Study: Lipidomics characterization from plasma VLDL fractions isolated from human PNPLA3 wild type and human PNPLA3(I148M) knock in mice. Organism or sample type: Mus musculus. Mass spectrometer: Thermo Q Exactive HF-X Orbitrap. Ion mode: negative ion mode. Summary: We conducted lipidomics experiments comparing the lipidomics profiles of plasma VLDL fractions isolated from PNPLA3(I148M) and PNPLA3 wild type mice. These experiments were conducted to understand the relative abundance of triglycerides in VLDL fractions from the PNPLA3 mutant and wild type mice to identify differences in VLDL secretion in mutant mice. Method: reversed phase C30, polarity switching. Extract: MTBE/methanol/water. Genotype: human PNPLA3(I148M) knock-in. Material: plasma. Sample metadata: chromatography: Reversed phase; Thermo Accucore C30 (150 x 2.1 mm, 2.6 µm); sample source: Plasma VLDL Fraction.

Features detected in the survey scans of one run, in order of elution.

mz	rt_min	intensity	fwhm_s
552.942	0.12	5.7e4	7
249.964	0.16	4.5e4	12
248.945	0.18	1.6e5	36
229.998	0.19	4.8e4	20
331.973	0.19	4.7e4	5
500.907	0.21	6.6e4	5
550.881	0.22	4.4e4	38
225.897	0.24	4.3e4	18
588.900	0.25	6.8e4	57
248.730	0.27	6.4e4	13
249.002	0.34	1.8e5	21
446.906	0.37	5.9e4	51
346.860	0.37	5.2e4	20
265.072	0.39	5.1e4	28
534.931	0.39	4.3e4	9
224.922	0.46	9.3e4	19
486.952	0.46	4.6e4	13
348.857	0.48	4.9e4	19
224.803	0.49	5.0e4	22
247.105	0.51	4.4e4	6
331.973	0.52	5.0e4	39
329.108	0.54	9.2e4	51
249.119	0.54	5.8e4	17
316.948	0.55	5.8e4	19
357.904	0.55	4.7e4	13
316.961	0.57	4.3e4	9
312.043	0.58	5.7e4	30
844.948	0.58	4.2e4	7
212.988	0.60	4.6e4	22
229.998	0.60	4.4e4	16
248.932	0.64	5.8e4	6
244.055	0.65	4.9e4	15
229.049	0.65	4.8e4	7
500.906	0.67	5.7e4	39
250.160	0.68	5.2e4	32
245.989	0.70	4.6e4	7
337.906	0.72	1.7e5	49
265.072	0.73	4.9e4	19
349.874	0.73	4.5e4	11
618.867	0.76	6.0e4	49
466.945	0.77	5.9e4	28
347.876	0.79	6.4e4	36
212.882	0.80	8.5e4	36
230.042	0.80	4.6e4	15
562.874	0.82	1.5e5	42
210.884	0.82	1.3e5	53
222.898	0.82	6.6e4	37
357.905	0.82	4.6e4	18
249.002	0.83	1.8e5	6
369.878	0.83	9.3e4	43
424.888	0.83	7.4e4	39
538.926	0.83	6.8e4	48
378.933	0.85	1.0e5	37
272.899	0.85	5.9e4	11
239.903	0.85	5.1e4	23
212.979	0.85	4.3e4	12
229.008	0.86	7.1e4	40
312.920	0.88	4.6e4	13
339.904	0.89	8.9e4	42
248.830	0.89	6.8e4	38
604.851	0.89	6.3e4	34
554.874	0.91	6.4e4	40
392.820	0.91	4.7e4	18
200.919	0.91	4.4e4	6
247.105	0.91	4.3e4	20
622.861	0.92	7.3e4	23
409.108	0.95	9.3e4	6
224.919	0.97	1.2e5	28
217.896	0.98	1.6e5	4
241.758	0.98	1.6e5	4
224.913	0.98	1.5e5	13
297.908	0.98	6.7e4	21
301.527	0.98	6.6e4	25
268.801	1.00	1.9e5	4
226.994	1.00	1.7e5	9
306.919	1.00	1.4e5	11
207.825	1.00	1.4e5	6
207.780	1.00	1.1e5	5
288.859	1.00	9.6e4	4
218.965	1.00	8.4e4	6
363.925	1.00	8.0e4	7
212.911	1.00	6.7e4	9
262.989	1.00	6.3e4	23
456.898	1.00	5.1e4	8
316.948	1.01	2.2e5	8
241.994	1.01	2.1e5	7
349.945	1.01	1.8e5	5
307.898	1.01	1.7e5	4
210.834	1.01	1.6e5	7
207.890	1.01	1.4e5	6
259.936	1.01	1.1e5	5
366.907	1.01	9.4e4	5
322.900	1.01	8.6e4	14
309.895	1.01	8.0e4	12
308.916	1.01	7.7e4	8
296.890	1.03	1.2e5	4
351.942	1.03	1.1e5	4
462.907	1.03	6.6e4	19
205.014	1.04	2.0e5	5
213.873	1.04	1.5e5	13
